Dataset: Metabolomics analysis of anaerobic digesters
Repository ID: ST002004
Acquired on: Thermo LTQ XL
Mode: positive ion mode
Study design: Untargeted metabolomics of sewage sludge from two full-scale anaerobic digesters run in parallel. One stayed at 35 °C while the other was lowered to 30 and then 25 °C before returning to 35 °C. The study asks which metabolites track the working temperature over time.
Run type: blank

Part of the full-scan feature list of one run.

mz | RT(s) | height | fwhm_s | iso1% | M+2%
146.093 | 491 | 1.8e4 | 11 | - | -
463.302 | 491 | 1.1e4 | 64 | - | -
111.091 | 491 | 8.5e3 | 15 | - | -
109.075 | 492 | 2.6e4 | 5 | - | -
266.157 | 492 | 1.5e4 | 23 | - | -
146.095 | 492 | 9.2e3 | 6 | - | -
268.097 | 493 | 2.2e4 | 8 | - | -
97.076 | 493 | 1.2e4 | 26 | - | -
270.094 | 493 | 6.8e3 | 11 | - | -
399.999 | 493 | 6.7e3 | 8 | - | -
151.096 | 493 | 5.7e3 | 37 | - | -
109.076 | 494 | 2.7e4 | 12 | - | -
81.044 | 494 | 8.4e3 | 32 | - | -
104.107 | 494 | 8.2e3 | 8 | - | -
289.112 | 494 | 7.7e3 | 43 | - | -
164.140 | 494 | 9.6e3 | 5 | - | -
482.406 | 494 | 8.6e3 | 5 | - | -
101.074 | 494 | 6.0e3 | 19 | - | -
123.052 | 495 | 8.2e3 | 41 | - | -
100.112 | 495 | 7.0e3 | 20 | - | -
101.075 | 495 | 6.1e3 | 14 | - | -
164.116 | 496 | 2.0e4 | 14 | - | -
286.106 | 496 | 1.4e4 | 7 | - | -
309.098 | 496 | 8.5e3 | 24 | - | -
193.141 | 497 | 5.4e3 | 5 | - | -
324.060 | 499 | 5.6e3 | 6 | - | -
310.091 | 500 | 6.7e3 | 14 | - | -
164.079 | 500 | 6.0e3 | 16 | - | -
158.153 | 500 | 6.0e3 | 6 | - | -
80.993 | 501 | 5.8e3 | 20 | - | -
124.088 | 501 | 5.5e3 | 8 | - | -
140.001 | 502 | 1.2e5 | 41 | - | -
120.966 | 503 | 2.6e4 | 6 | - | -
449.216 | 503 | 9.0e3 | 8 | - | -
164.099 | 503 | 9.0e3 | 14 | - | -
502.372 | 503 | 7.3e3 | 17 | - | -
268.097 | 504 | 1.9e4 | 8 | - | -
278.955 | 504 | 6.6e3 | 11 | - | -
193.142 | 504 | 6.5e3 | 11 | - | -
146.980 | 504 | 6.2e3 | 12 | - | -
